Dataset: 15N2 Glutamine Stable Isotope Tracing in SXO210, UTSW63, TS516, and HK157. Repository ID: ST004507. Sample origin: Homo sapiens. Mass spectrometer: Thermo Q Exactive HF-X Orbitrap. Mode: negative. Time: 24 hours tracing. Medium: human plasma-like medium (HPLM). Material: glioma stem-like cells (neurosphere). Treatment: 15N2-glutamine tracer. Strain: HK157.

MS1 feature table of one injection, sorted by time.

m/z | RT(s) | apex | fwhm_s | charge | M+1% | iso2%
190.049 | 548 | 4.8e4 | 7 | - | - | -
440.883 | 548 | 4.3e4 | 15 | - | - | -
118.022 | 548 | 3.9e4 | 9 | - | - | -
103.040 | 549 | 6.4e4 | 23 | - | - | -
110.025 | 549 | 4.0e4 | 30 | - | - | -
200.954 | 550 | 7.5e4 | 11 | - | - | -
154.014 | 550 | 6.3e4 | 7 | - | - | -
200.010 | 550 | 3.4e4 | 15 | - | - | -
341.025 | 552 | 5.5e5 | 9 | 1 | 10 | -
78.959 | 552 | 4.9e5 | 7 | - | - | -
541.034 | 552 | 1.3e5 | 7 | - | - | -
362.996 | 552 | 9.6e4 | 9 | - | - | -
426.022 | 552 | 8.7e4 | 13 | - | - | -
439.002 | 552 | 6.5e4 | 9 | - | - | -
557.008 | 552 | 5.2e4 | 7 | - | - | -
476.958 | 552 | 4.8e4 | 9 | - | - | -
172.025 | 552 | 4.7e4 | 7 | - | - | -
289.115 | 552 | 4.3e4 | 7 | - | - | -
542.987 | 552 | 4.2e4 | 9 | - | - | -
440.973 | 552 | 3.1e4 | 5 | - | - | -
261.073 | 553 | 5.0e5 | 21 | 1 | 8 | -
337.000 | 553 | 3.1e5 | 7 | - | - | -
116.035 | 553 | 2.0e5 | 11 | - | - | -
291.083 | 553 | 1.2e5 | 7 | - | - | -
333.971 | 553 | 1.2e5 | 25 | - | - | -
460.984 | 553 | 1.1e5 | 11 | - | - | -
155.010 | 553 | 9.4e4 | 16 | - | - | -
519.052 | 553 | 9.0e4 | 7 | - | - | -
445.010 | 553 | 8.8e4 | 9 | - | - | -
414.977 | 553 | 8.2e4 | 7 | - | - | -
423.028 | 553 | 7.1e4 | 9 | - | - | -
316.981 | 553 | 6.5e4 | 11 | - | - | -
318.989 | 553 | 6.0e4 | 7 | - | - | -
135.031 | 553 | 4.9e4 | 7 | - | - | -
216.928 | 553 | 4.5e4 | 20 | - | - | -
114.936 | 553 | 3.9e4 | 28 | - | - | -
411.948 | 553 | 3.9e4 | 19 | - | - | -
101.079 | 553 | 3.5e4 | 19 | - | - | -
356.999 | 554 | 1.6e5 | 9 | - | - | -
297.153 | 554 | 4.8e4 | 25 | - | - | -
241.012 | 554 | 4.2e4 | 9 | - | - | -
124.999 | 555 | 6.5e5 | 5 | - | - | -
346.993 | 555 | 5.5e5 | 13 | - | - | -
185.994 | 555 | 5.0e5 | 192 | - | - | -
141.020 | 555 | 8.8e4 | 44 | - | - | -
378.981 | 555 | 8.6e4 | 9 | - | - | -
267.027 | 555 | 3.7e4 | 100 | - | - | -
236.105 | 555 | 3.7e4 | 14 | - | - | -
209.934 | 556 | 8.7e4 | 36 | - | - | -
168.993 | 556 | 6.6e4 | 25 | - | - | -
154.966 | 556 | 3.9e4 | 25 | - | - | -
101.042 | 556 | 3.8e4 | 22 | - | - | -
116.025 | 556 | 3.4e4 | 15 | - | - | -
303.003 | 558 | 1.1e5 | 9 | - | - | -
228.982 | 558 | 9.3e4 | 7 | - | - | -
174.947 | 558 | 8.2e4 | 19 | - | - | -
140.917 | 558 | 3.6e4 | 6 | - | - | -
350.103 | 559 | 5.3e4 | 9 | - | - | -
234.921 | 559 | 4.0e4 | 35 | - | - | -
270.935 | 559 | 3.3e4 | 68 | - | - | -
116.928 | 560 | 1.6e5 | 21 | - | - | -
298.069 | 560 | 5.9e4 | 11 | - | - | -
115.999 | 561 | 6.4e5 | 47 | - | - | -
110.036 | 561 | 3.5e5 | 16 | - | - | -
178.972 | 561 | 1.2e5 | 41 | - | - | -
298.931 | 561 | 6.5e4 | 46 | - | - | -
248.057 | 561 | 3.9e4 | 47 | - | - | -
154.026 | 562 | 4.8e5 | 14 | - | - | -
231.052 | 562 | 7.5e4 | 12 | - | - | -
435.119 | 562 | 3.8e4 | 8 | - | - | -
121.039 | 562 | 3.4e4 | 26 | - | - | -
132.982 | 562 | 3.3e4 | 77 | - | - | -
156.991 | 563 | 6.5e5 | 6 | - | - | -
135.031 | 563 | 4.4e5 | 8 | 1 | 7 | -
145.014 | 563 | 4.1e5 | 7 | - | - | -
101.024 | 563 | 3.2e5 | 35 | - | - | -
103.003 | 563 | 2.4e5 | 11 | - | - | -
229.042 | 563 | 1.8e5 | 15 | - | - | -
229.110 | 563 | 1.6e5 | 8 | 1 | 11 | -
425.080 | 563 | 1.3e5 | 8 | - | - | -
158.970 | 563 | 9.9e4 | 345 | - | - | -
93.009 | 563 | 9.5e4 | 15 | - | - | -
385.108 | 563 | 5.1e4 | 9 | - | - | -
94.963 | 563 | 4.0e4 | 76 | - | - | -
132.946 | 563 | 3.6e4 | 49 | - | - | -
73.018 | 563 | 3.5e4 | 61 | - | - | -
252.026 | 563 | 3.2e4 | 22 | - | - | -
384.833 | 565 | 7.1e4 | 22 | - | - | -
335.047 | 565 | 6.9e4 | 14 | - | - | -
282.957 | 565 | 5.2e4 | 26 | - | - | -
80.012 | 565 | 4.7e4 | 31 | - | - | -
289.033 | 565 | 4.4e4 | 7 | - | - | -
139.975 | 565 | 4.2e4 | 82 | - | - | -
95.025 | 565 | 4.1e4 | 32 | - | - | -
260.918 | 565 | 3.8e4 | 68 | - | - | -
360.989 | 565 | 3.3e4 | 63 | - | - | -
124.999 | 566 | 6.5e5 | 9 | - | - | -
230.045 | 566 | 4.6e5 | 15 | 1 | 11 | -
224.857 | 566 | 7.8e4 | 8 | - | - | -
159.031 | 566 | 7.4e4 | 20 | - | - | -
180.952 | 566 | 6.6e4 | 73 | - | - | -
140.986 | 566 | 5.4e4 | 18 | - | - | -
119.011 | 566 | 5.0e4 | 19 | - | - | -
288.986 | 566 | 4.9e4 | 12 | - | - | -
333.033 | 566 | 4.8e4 | 14 | - | - | -
169.001 | 566 | 3.3e4 | 46 | - | - | -
135.031 | 567 | 4.6e5 | 7 | - | - | -
202.037 | 567 | 9.0e4 | 16 | - | - | -
259.920 | 567 | 7.2e4 | 74 | - | - | -
267.004 | 567 | 6.6e4 | 16 | - | - | -
185.118 | 567 | 5.2e4 | 36 | - | - | -
283.054 | 567 | 4.8e4 | 33 | - | - | -
447.063 | 567 | 3.7e4 | 7 | - | - | -
159.066 | 567 | 3.6e4 | 76 | - | - | -
95.986 | 567 | 3.5e4 | 93 | - | - | -
305.023 | 567 | 3.3e4 | 7 | - | - | -
433.015 | 567 | 3.3e4 | 38 | - | - | -
115.003 | 568 | 2.9e5 | 4 | - | - | -
229.112 | 568 | 2.9e5 | 11 | 1 | 8 | -
116.928 | 568 | 1.6e5 | 9 | - | - | -
229.054 | 568 | 1.5e5 | 7 | - | - | -
251.029 | 568 | 8.1e4 | 13 | - | - | -
229.028 | 568 | 5.5e4 | 9 | - | - | -
229.064 | 568 | 4.6e4 | 6 | - | - | -
73.041 | 568 | 3.8e4 | 149 | - | - | -
74.962 | 568 | 3.3e4 | 13 | - | - | -
94.998 | 568 | 3.2e4 | 61 | - | - | -
164.010 | 569 | 3.1e5 | 187 | - | - | -
339.927 | 569 | 5.3e4 | 43 | - | - | -
418.901 | 569 | 4.9e4 | 19 | - | - | -
260.975 | 569 | 4.2e4 | 28 | - | - | -
229.059 | 569 | 4.0e4 | 18 | - | - | -
213.018 | 569 | 3.7e4 | 33 | - | - | -
346.044 | 569 | 3.6e4 | 21 | - | - | -
522.886 | 569 | 3.3e4 | 58 | - | - | -
229.056 | 570 | 1.1e5 | 13 | - | - | -
328.984 | 570 | 7.0e4 | 68 | - | - | -
426.961 | 570 | 3.4e4 | 67 | - | - | -
71.014 | 572 | 1.5e5 | 18 | - | - | -
252.973 | 572 | 5.1e4 | 9 | - | - | -
440.883 | 572 | 5.0e4 | 66 | - | - | -
205.052 | 572 | 3.9e4 | 30 | - | - | -
448.989 | 572 | 3.5e4 | 67 | - | - | -
236.988 | 573 | 3.5e5 | 9 | - | - | -
169.030 | 573 | 1.3e5 | 18 | - | - | -
314.965 | 573 | 1.2e5 | 8 | - | - | -
122.022 | 573 | 1.0e5 | 47 | - | - | -
235.991 | 573 | 8.4e4 | 9 | - | - | -
199.969 | 573 | 7.8e4 | 12 | - | - | -
384.959 | 573 | 7.4e4 | 11 | - | - | -
142.996 | 573 | 5.6e4 | 77 | - | - | -
154.996 | 573 | 5.1e4 | 7 | - | - | -
384.957 | 573 | 4.6e4 | 11 | - | - | -
137.996 | 574 | 8.2e4 | 86 | - | - | -
224.858 | 574 | 6.8e4 | 21 | - | - | -
236.999 | 574 | 5.4e4 | 7 | - | - | -
603.003 | 574 | 5.0e4 | 8 | - | - | -
85.004 | 574 | 4.4e4 | 25 | - | - | -
538.860 | 574 | 4.3e4 | 86 | - | - | -
195.042 | 574 | 4.2e4 | 94 | - | - | -
280.903 | 574 | 4.1e4 | 82 | - | - | -
313.969 | 574 | 3.8e4 | 7 | - | - | -
220.887 | 575 | 1.1e5 | 86 | - | - | -
344.958 | 575 | 1.0e5 | 67 | - | - | -
286.916 | 575 | 8.5e4 | 70 | - | - | -
96.977 | 575 | 5.8e4 | 12 | - | - | -
356.898 | 575 | 5.7e4 | 90 | - | - | -
119.059 | 575 | 5.3e4 | 19 | - | - | -
604.001 | 575 | 5.1e4 | 7 | - | - | -
261.036 | 575 | 3.9e4 | 56 | - | - | -
155.037 | 575 | 3.7e4 | 62 | - | - | -
116.072 | 575 | 3.2e4 | 70 | - | - | -
565.048 | 576 | 3.7e5 | 12 | - | - | -
566.044 | 576 | 2.9e5 | 9 | 1 | 41 | -
210.008 | 576 | 1.7e5 | 8 | - | - | -
587.029 | 576 | 7.8e4 | 9 | - | - | -
241.012 | 576 | 6.9e4 | 9 | - | - | -
168.994 | 576 | 5.4e4 | 8 | - | - | -
76.970 | 577 | 1.8e5 | 22 | - | - | -
340.924 | 577 | 1.7e5 | 87 | - | - | -
588.026 | 577 | 6.5e4 | 9 | - | - | -
118.969 | 577 | 6.0e4 | 75 | - | - | -
101.042 | 577 | 3.7e4 | 52 | - | - | -
139.999 | 580 | 1.1e5 | 19 | - | - | -
168.985 | 580 | 7.7e4 | 7 | - | - | -
137.998 | 580 | 5.6e4 | 6 | - | - | -
182.997 | 580 | 4.7e4 | 7 | - | - | -
270.942 | 580 | 4.3e4 | 40 | - | - | -
229.113 | 580 | 3.6e4 | 14 | - | - | -
536.069 | 580 | 3.4e4 | 6 | - | - | -
313.931 | 581 | 6.6e4 | 23 | - | - | -
174.954 | 582 | 1.6e5 | 86 | - | - | -
168.947 | 582 | 1.2e5 | 49 | - | - | -
384.829 | 582 | 6.8e4 | 47 | - | - | -
173.000 | 582 | 3.6e4 | 48 | - | - | -
172.953 | 582 | 3.5e4 | 32 | - | - | -
146.009 | 582 | 3.4e4 | 7 | - | - | -
155.947 | 583 | 6.0e4 | 52 | - | - | -
384.893 | 583 | 5.8e4 | 66 | - | - | -
385.115 | 583 | 5.2e4 | 14 | - | - | -
